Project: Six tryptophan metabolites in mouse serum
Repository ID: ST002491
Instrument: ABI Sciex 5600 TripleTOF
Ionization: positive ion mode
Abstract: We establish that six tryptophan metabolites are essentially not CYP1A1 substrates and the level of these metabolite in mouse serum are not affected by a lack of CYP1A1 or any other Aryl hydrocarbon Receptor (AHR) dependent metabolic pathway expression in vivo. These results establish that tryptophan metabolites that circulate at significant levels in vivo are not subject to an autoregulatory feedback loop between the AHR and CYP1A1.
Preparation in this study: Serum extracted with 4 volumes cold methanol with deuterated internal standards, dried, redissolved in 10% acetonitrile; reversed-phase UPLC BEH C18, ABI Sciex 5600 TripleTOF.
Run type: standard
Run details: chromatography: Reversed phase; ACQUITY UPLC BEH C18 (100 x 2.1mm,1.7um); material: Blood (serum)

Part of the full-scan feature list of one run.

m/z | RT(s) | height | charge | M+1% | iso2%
69.011 | 551 | 1.5e2 | - | - | -
111.010 | 551 | 1.4e2 | - | - | -
338.223 | 551 | 1.2e2 | - | - | -
167.916 | 551 | 1.2e2 | - | - | -
511.349 | 551 | 1.2e2 | - | - | -
139.075 | 551 | 1.1e2 | - | - | -
250.181 | 551 | 8.2e1 | - | - | -
186.981 | 551 | 7.3e1 | - | - | -
293.171 | 551 | 6.7e1 | - | - | -
293.132 | 554 | 1.4e2 | - | - | -
783.565 | 554 | 9.3e1 | - | - | -
256.079 | 556 | 7.6e1 | - | - | -
132.962 | 556 | 6.0e1 | - | - | -
274.174 | 556 | 5.5e1 | - | - | -
237.110 | 558 | 1.0e2 | - | - | -
341.157 | 558 | 8.0e1 | - | - | -
210.936 | 558 | 6.5e1 | - | - | -
369.196 | 561 | 1.6e2 | - | - | -
409.278 | 561 | 1.5e2 | - | - | -
277.103 | 561 | 1.4e2 | - | - | -
201.074 | 561 | 1.4e2 | - | - | -
308.206 | 561 | 1.3e2 | - | - | -
287.118 | 561 | 1.3e2 | - | - | -
807.569 | 561 | 1.2e2 | - | - | -
414.270 | 561 | 1.0e2 | - | - | -
397.187 | 561 | 9.9e1 | - | - | -
277.141 | 561 | 8.6e1 | - | - | -
392.815 | 561 | 7.9e1 | - | - | -
185.986 | 561 | 6.2e1 | - | - | -
760.572 | 563 | 5.2e2 | - | - | -
217.105 | 563 | 4.1e2 | - | - | -
392.287 | 563 | 3.1e2 | - | - | -
305.161 | 563 | 2.7e2 | - | - | -
283.151 | 563 | 2.6e2 | - | - | -
275.889 | 563 | 2.6e2 | - | - | -
453.304 | 563 | 1.9e2 | - | - | -
251.162 | 563 | 1.4e2 | - | - | -
295.854 | 563 | 1.3e2 | - | - | -
234.098 | 563 | 1.2e2 | - | - | -
493.863 | 563 | 1.2e2 | - | - | -
337.224 | 563 | 1.1e2 | - | - | -
182.985 | 563 | 1.1e2 | - | - | -
129.052 | 563 | 9.6e1 | - | - | -
123.080 | 563 | 9.3e1 | - | - | -
315.141 | 563 | 6.9e1 | - | - | -
167.106 | 563 | 6.7e1 | - | - | -
288.920 | 563 | 6.6e1 | - | - | -
547.342 | 563 | 6.1e1 | - | - | -
155.107 | 563 | 5.6e1 | - | - | -
52.006 | 563 | 5.6e1 | - | - | -
237.148 | 566 | 1.1e2 | - | - | -
371.316 | 566 | 1.0e2 | - | - | -
327.143 | 566 | 9.1e1 | - | - | -
373.101 | 566 | 6.7e1 | - | - | -
348.885 | 566 | 5.7e1 | - | - | -
301.139 | 568 | 8.4e1 | - | - | -
355.111 | 568 | 7.5e1 | - | - | -
396.260 | 568 | 7.5e1 | - | - | -
229.141 | 568 | 6.7e1 | - | - | -
258.888 | 573 | 2.5e2 | - | - | -
467.323 | 573 | 1.4e2 | - | - | -
437.239 | 573 | 1.4e2 | - | - | -
783.574 | 573 | 1.3e2 | - | - | -
475.287 | 573 | 1.0e2 | - | - | -
195.138 | 573 | 1.0e2 | - | - | -
372.102 | 573 | 9.6e1 | - | - | -
319.154 | 573 | 9.5e1 | - | - | -
281.139 | 573 | 8.9e1 | - | - | -
167.917 | 573 | 8.6e1 | - | - | -
103.956 | 573 | 8.5e1 | - | - | -
155.003 | 573 | 6.9e1 | - | - | -
213.148 | 573 | 6.5e1 | - | - | -
121.964 | 573 | 6.3e1 | - | - | -
269.174 | 573 | 5.9e1 | - | - | -
310.230 | 573 | 5.7e1 | - | - | -
315.178 | 575 | 7.3e2 | - | - | -
100.956 | 575 | 3.6e2 | - | - | -
209.117 | 575 | 3.4e2 | - | - | -
108.961 | 575 | 2.5e2 | - | - | -
367.211 | 575 | 2.4e2 | - | - | -
269.138 | 575 | 2.4e2 | - | - | -
445.280 | 575 | 2.0e2 | - | - | -
139.963 | 575 | 2.0e2 | - | - | -
251.189 | 575 | 2.0e2 | - | - | -
338.216 | 575 | 1.9e2 | - | - | -
235.132 | 575 | 1.8e2 | - | - | -
83.940 | 575 | 1.7e2 | - | - | -
140.961 | 575 | 1.5e2 | - | - | -
174.955 | 575 | 1.4e2 | - | - | -
476.307 | 575 | 1.2e2 | - | - | -
193.084 | 575 | 1.2e2 | - | - | -
426.309 | 575 | 1.1e2 | - | - | -
384.231 | 575 | 1.1e2 | - | - | -
123.966 | 575 | 1.1e2 | - | - | -
230.891 | 575 | 1.1e2 | - | - | -
112.008 | 575 | 1.0e2 | - | - | -
153.053 | 575 | 8.6e1 | - | - | -
417.169 | 575 | 8.5e1 | - | - | -
351.099 | 575 | 8.0e1 | - | - | -
134.080 | 575 | 7.4e1 | - | - | -
263.129 | 575 | 6.7e1 | - | - | -
383.205 | 577 | 8.8e1 | - | - | -
183.063 | 577 | 7.3e1 | - | - | -
267.122 | 577 | 7.0e1 | - | - | -
144.983 | 577 | 6.3e1 | - | - | -
171.063 | 580 | 1.7e2 | - | - | -
157.966 | 580 | 6.9e1 | - | - | -
169.121 | 580 | 5.5e1 | - | - | -
235.170 | 582 | 8.8e1 | - | - | -
512.347 | 582 | 6.2e1 | - | - | -
349.190 | 585 | 2.9e2 | - | - | -
519.141 | 585 | 2.2e2 | - | - | -
139.112 | 585 | 2.0e2 | - | - | -
392.292 | 585 | 1.9e2 | - | - | -
279.094 | 585 | 1.5e2 | - | - | -
217.860 | 585 | 1.5e2 | - | - | -
353.160 | 585 | 1.5e2 | - | - | -
178.123 | 585 | 1.1e2 | - | - | -
291.158 | 585 | 1.1e2 | - | - | -
259.117 | 585 | 9.5e1 | - | - | -
321.170 | 585 | 7.5e1 | - | - | -
265.864 | 585 | 6.8e1 | - | - | -
158.154 | 585 | 6.0e1 | - | - | -
171.140 | 585 | 6.0e1 | - | - | -
113.942 | 585 | 5.3e1 | - | - | -
141.071 | 585 | 5.1e1 | - | - | -
197.079 | 587 | 4.0e2 | - | - | -
445.119 | 587 | 3.6e2 | - | - | -
387.202 | 587 | 2.9e2 | - | - | -
336.132 | 587 | 2.6e2 | - | - | -
808.587 | 587 | 2.6e2 | - | - | -
341.159 | 587 | 2.5e2 | - | - | -
257.248 | 587 | 2.0e2 | - | - | -
459.260 | 587 | 1.8e2 | - | - | -
349.198 | 587 | 1.7e2 | - | - | -
536.170 | 587 | 1.7e2 | - | - | -
131.968 | 587 | 1.6e2 | - | - | -
226.181 | 587 | 1.6e2 | - | - | -
185.923 | 587 | 1.4e2 | - | - | -
183.962 | 587 | 1.4e2 | - | - | -
285.170 | 587 | 1.3e2 | - | - | -
355.071 | 587 | 1.1e2 | - | - | -
210.935 | 587 | 8.5e1 | - | - | -
127.075 | 587 | 4.4e1 | - | - | -
453.307 | 589 | 8.4e1 | - | - | -
323.147 | 589 | 6.8e1 | - | - | -
347.184 | 592 | 9.2e1 | - | - | -
345.192 | 592 | 7.2e1 | - | - | -
389.252 | 594 | 1.2e3 | - | - | -
384.299 | 594 | 2.2e2 | - | - | -
237.866 | 594 | 8.2e1 | - | - | -
367.269 | 596 | 4.0e2 | - | - | -
371.206 | 596 | 1.6e2 | - | - | -
489.305 | 596 | 1.6e2 | - | - | -
205.087 | 596 | 1.5e2 | - | - | -
327.178 | 596 | 1.4e2 | - | - | -
239.125 | 596 | 1.1e2 | - | - | -
215.122 | 599 | 6.2e2 | - | - | -
390.256 | 599 | 5.8e2 | - | - | -
195.912 | 599 | 4.7e2 | - | - | -
73.028 | 599 | 4.7e2 | - | - | -
274.172 | 599 | 3.7e2 | - | - | -
431.262 | 599 | 3.5e2 | - | - | -
261.131 | 599 | 3.3e2 | - | - | -
241.885 | 599 | 3.1e2 | 1 | 27 | -
211.167 | 599 | 3.0e2 | - | - | -
299.113 | 599 | 2.8e2 | - | - | -
309.132 | 599 | 2.7e2 | - | - | -
128.969 | 599 | 2.4e2 | - | - | -
151.111 | 599 | 2.1e2 | - | - | -
135.065 | 599 | 1.8e2 | - | - | -
432.274 | 599 | 1.7e2 | - | - | -
135.926 | 599 | 1.6e2 | - | - | -
219.899 | 599 | 1.6e2 | - | - | -
337.224 | 599 | 1.3e2 | - | - | -
239.128 | 599 | 1.2e2 | - | - | -
221.116 | 599 | 1.0e2 | - | - | -
505.334 | 599 | 9.9e1 | - | - | -
153.054 | 599 | 7.1e1 | - | - | -
425.173 | 601 | 5.7e2 | - | - | -
329.193 | 601 | 5.1e2 | - | - | -
781.552 | 601 | 3.2e2 | - | - | -
397.187 | 601 | 2.2e2 | - | - | -
374.222 | 601 | 1.7e2 | - | - | -
125.964 | 601 | 1.7e2 | - | - | -
267.158 | 601 | 1.5e2 | - | - | -
253.910 | 601 | 1.5e2 | - | - | -
525.363 | 601 | 1.5e2 | - | - | -
307.187 | 601 | 1.4e2 | - | - | -
245.101 | 601 | 1.3e2 | - | - | -
307.153 | 601 | 1.1e2 | - | - | -
161.011 | 601 | 1.0e2 | - | - | -
120.969 | 601 | 9.9e1 | - | - | -
160.962 | 601 | 9.5e1 | - | - | -
174.954 | 601 | 8.9e1 | - | - | -
59.049 | 601 | 7.2e1 | - | - | -
191.104 | 601 | 6.2e1 | - | - | -
311.145 | 604 | 2.9e2 | - | - | -
301.077 | 604 | 1.9e2 | - | - | -
294.862 | 604 | 1.7e2 | - | - | -
392.287 | 604 | 1.6e2 | - | - | -
289.121 | 604 | 1.6e2 | - | - | -
301.141 | 604 | 1.3e2 | - | - | -
251.184 | 604 | 1.3e2 | - | - | -
223.129 | 604 | 1.2e2 | - | - | -
345.187 | 604 | 1.0e2 | - | - | -
155.106 | 604 | 9.9e1 | - | - | -
73.945 | 604 | 9.7e1 | - | - | -
100.112 | 604 | 9.4e1 | - | - | -
121.968 | 604 | 7.5e1 | - | - | -
425.165 | 606 | 3.5e2 | - | - | -
275.892 | 606 | 2.0e2 | - | - | -
345.140 | 606 | 1.8e2 | - | - | -
323.183 | 606 | 1.7e2 | - | - | -
481.262 | 606 | 1.5e2 | - | - | -
454.304 | 606 | 1.3e2 | - | - | -
223.168 | 606 | 1.3e2 | - | - | -
233.152 | 608 | 3.2e2 | - | - | -
388.243 | 608 | 3.1e2 | - | - | -
193.158 | 608 | 2.5e2 | - | - | -
347.182 | 608 | 2.5e2 | - | - | -
193.121 | 608 | 2.3e2 | - | - | -
367.267 | 608 | 2.2e2 | - | - | -
351.234 | 608 | 2.0e2 | - | - | -
117.958 | 608 | 2.0e2 | - | - | -
107.085 | 608 | 1.9e2 | - | - | -
325.162 | 608 | 1.7e2 | - | - | -
283.152 | 608 | 1.6e2 | - | - | -
112.007 | 608 | 1.1e2 | - | - | -
241.140 | 608 | 1.1e2 | - | - | -
153.091 | 608 | 1.0e2 | - | - | -
91.505 | 608 | 1.0e2 | - | - | -
144.985 | 608 | 1.0e2 | - | - | -
247.893 | 608 | 8.7e1 | - | - | -
128.951 | 611 | 4.2e2 | - | - | -
161.095 | 611 | 3.9e2 | - | - | -
142.965 | 611 | 2.2e2 | - | - | -
228.089 | 611 | 1.7e2 | - | - | -
525.288 | 611 | 9.5e1 | - | - | -
111.010 | 611 | 8.7e1 | - | - | -
285.279 | 611 | 7.9e1 | - | - | -
383.206 | 615 | 8.8e1 | - | - | -
367.174 | 615 | 7.5e1 | - | - | -
257.136 | 618 | 6.7e2 | - | - | -
305.158 | 618 | 3.0e2 | - | - | -
327.139 | 618 | 1.7e2 | - | - | -
335.221 | 618 | 1.3e2 | - | - | -
291.158 | 618 | 1.2e2 | - | - | -
365.194 | 618 | 1.2e2 | - | - | -
251.159 | 618 | 9.4e1 | - | - | -
119.087 | 618 | 5.2e1 | - | - | -
401.215 | 620 | 6.1e2 | - | - | -
441.210 | 620 | 5.4e2 | - | - | -
409.283 | 620 | 4.4e2 | - | - | -
359.204 | 620 | 4.0e2 | - | - | -
293.132 | 620 | 3.7e2 | - | - | -
251.126 | 620 | 3.0e2 | - | - | -
151.111 | 620 | 2.7e2 | - | - | -
279.157 | 620 | 2.5e2 | - | - | -
336.127 | 620 | 2.1e2 | - | - | -
209.935 | 620 | 2.1e2 | - | - | -
78.999 | 620 | 2.0e2 | - | - | -
221.154 | 620 | 1.9e2 | - | - | -
193.084 | 620 | 1.6e2 | - | - | -
109.943 | 620 | 1.4e2 | - | - | -
393.211 | 620 | 1.3e2 | - | - | -
183.064 | 620 | 1.2e2 | - | - | -
123.966 | 620 | 9.6e1 | - | - | -
276.121 | 620 | 9.6e1 | - | - | -
103.957 | 620 | 5.9e1 | - | - | -
262.238 | 623 | 2.6e2 | - | - | -
429.245 | 623 | 6.2e1 | - | - | -
236.163 | 625 | 7.3e2 | - | - | -
389.992 | 625 | 3.7e2 | - | - | -
214.180 | 625 | 3.4e2 | - | - | -
239.091 | 627 | 2.2e2 | - | - | -
293.198 | 627 | 1.7e2 | - | - | -
296.865 | 627 | 1.4e2 | - | - | -
476.303 | 627 | 1.2e2 | - | - | -
277.141 | 627 | 1.0e2 | - | - | -
158.154 | 627 | 1.0e2 | - | - | -
129.053 | 627 | 1.0e2 | - | - | -
171.100 | 627 | 8.9e1 | - | - | -
343.174 | 630 | 4.0e2 | - | - | -
281.172 | 630 | 3.2e2 | - | - | -
211.095 | 630 | 2.9e2 | - | - | -
307.185 | 630 | 2.4e2 | - | - | -
426.308 | 630 | 2.3e2 | - | - | -
527.297 | 630 | 2.3e2 | - | - | -
275.164 | 630 | 1.9e2 | - | - | -
311.148 | 630 | 1.5e2 | - | - | -
275.888 | 630 | 1.5e2 | - | - | -
225.111 | 630 | 1.4e2 | - | - | -
311.185 | 630 | 1.2e2 | - | - | -
253.180 | 630 | 1.0e2 | - | - | -
257.100 | 630 | 9.0e1 | - | - | -
251.183 | 630 | 8.9e1 | - | - | -
195.138 | 630 | 8.4e1 | - | - | -
171.992 | 632 | 2.7e2 | - | - | -
392.289 | 632 | 2.5e2 | - | - | -
269.135 | 632 | 1.5e2 | - | - | -
338.218 | 632 | 1.3e2 | - | - | -
237.151 | 632 | 1.3e2 | - | - | -
183.101 | 632 | 9.8e1 | - | - | -
213.145 | 634 | 8.0e2 | - | - | -
215.125 | 634 | 4.1e2 | - | - | -
808.587 | 634 | 3.2e2 | - | - | -
526.293 | 634 | 3.2e2 | - | - | -
297.170 | 634 | 2.0e2 | - | - | -
205.084 | 634 | 1.9e2 | - | - | -
187.926 | 634 | 1.3e2 | - | - | -
373.187 | 634 | 1.2e2 | - | - | -
134.080 | 634 | 1.1e2 | - | - | -
169.123 | 634 | 1.1e2 | - | - | -
62.024 | 634 | 1.0e2 | - | - | -
215.090 | 634 | 7.6e1 | - | - | -
156.042 | 639 | 6.3e1 | - | - | -
307.150 | 642 | 1.6e2 | - | - | -
368.268 | 642 | 1.1e2 | - | - | -
228.195 | 642 | 1.1e2 | - | - | -
375.180 | 642 | 1.0e2 | - | - | -
243.120 | 644 | 5.5e2 | - | - | -
780.555 | 644 | 4.4e2 | - | - | -
68.993 | 644 | 3.9e2 | - | - | -
489.300 | 644 | 3.4e2 | - | - | -
271.114 | 644 | 3.1e2 | - | - | -
67.021 | 644 | 3.0e2 | - | - | -
367.273 | 644 | 2.7e2 | - | - | -
249.183 | 644 | 2.5e2 | - | - | -
371.204 | 644 | 2.2e2 | - | - | -
135.926 | 644 | 1.8e2 | - | - | -
239.162 | 644 | 1.8e2 | - | - | -
258.140 | 644 | 1.3e2 | - | - | -
336.128 | 644 | 1.3e2 | - | - | -
251.161 | 644 | 1.3e2 | - | - | -
277.180 | 644 | 1.1e2 | - | - | -
367.206 | 644 | 1.0e2 | - | - | -
213.887 | 644 | 7.8e1 | - | - | -
82.014 | 644 | 7.2e1 | - | - | -
227.125 | 646 | 7.2e2 | - | - | -
784.590 | 646 | 4.2e2 | - | - | -
236.939 | 646 | 3.3e2 | - | - | -
275.889 | 646 | 3.0e2 | - | - | -
390.255 | 646 | 2.2e2 | - | - | -
251.127 | 646 | 1.7e2 | - | - | -
243.883 | 646 | 1.7e2 | - | - | -
154.966 | 646 | 1.7e2 | - | - | -
387.199 | 646 | 1.6e2 | - | - | -
219.898 | 646 | 1.4e2 | - | - | -
87.925 | 646 | 1.4e2 | - | - | -
171.062 | 646 | 1.3e2 | - | - | -
144.983 | 646 | 1.3e2 | - | - | -
101.964 | 646 | 1.2e2 | - | - | -
295.153 | 646 | 1.2e2 | - | - | -
186.980 | 646 | 1.1e2 | - | - | -
256.080 | 646 | 1.0e2 | - | - | -
125.094 | 646 | 8.4e1 | - | - | -
234.097 | 646 | 8.4e1 | - | - | -
103.955 | 646 | 8.4e1 | - | - | -
383.206 | 649 | 1.5e2 | - | - | -
414.269 | 649 | 1.1e2 | - | - | -
301.103 | 649 | 1.1e2 | - | - | -
261.110 | 651 | 7.7e2 | - | - | -
291.157 | 651 | 9.8e1 | - | - | -
351.100 | 651 | 8.5e1 | - | - | -
237.864 | 651 | 7.9e1 | - | - | -
299.183 | 651 | 7.0e1 | - | - | -
239.128 | 651 | 6.8e1 | - | - | -
295.188 | 651 | 6.2e1 | - | - | -
349.195 | 653 | 2.5e2 | - | - | -
369.193 | 653 | 1.5e2 | - | - | -
327.179 | 653 | 1.5e2 | - | - | -
365.194 | 653 | 1.4e2 | - | - | -
111.009 | 653 | 1.0e2 | - | - | -
225.111 | 653 | 7.8e1 | - | - | -
500.278 | 653 | 6.8e1 | - | - | -
301.163 | 656 | 4.0e2 | - | - | -
323.185 | 656 | 3.5e2 | - | - | -
333.204 | 656 | 3.3e2 | - | - | -
313.162 | 656 | 3.2e2 | - | - | -
372.100 | 656 | 2.8e2 | - | - | -
311.184 | 656 | 2.7e2 | - | - | -
142.965 | 656 | 2.6e2 | - | - | -
161.095 | 656 | 2.4e2 | - | - | -
341.095 | 656 | 2.3e2 | - | - | -
294.861 | 656 | 2.1e2 | - | - | -
279.161 | 656 | 1.8e2 | - | - | -
207.099 | 656 | 1.8e2 | - | - | -
453.306 | 656 | 1.8e2 | - | - | -
153.127 | 656 | 1.7e2 | - | - | -
225.148 | 656 | 1.6e2 | - | - | -
272.154 | 656 | 1.5e2 | - | - | -
396.255 | 656 | 1.4e2 | - | - | -
253.141 | 656 | 1.3e2 | - | - | -
139.987 | 656 | 1.2e2 | - | - | -
314.905 | 656 | 1.2e2 | - | - | -
484.351 | 656 | 9.1e1 | - | - | -
97.954 | 656 | 8.2e1 | - | - | -
235.168 | 658 | 8.7e1 | - | - | -
345.188 | 658 | 7.3e1 | - | - | -
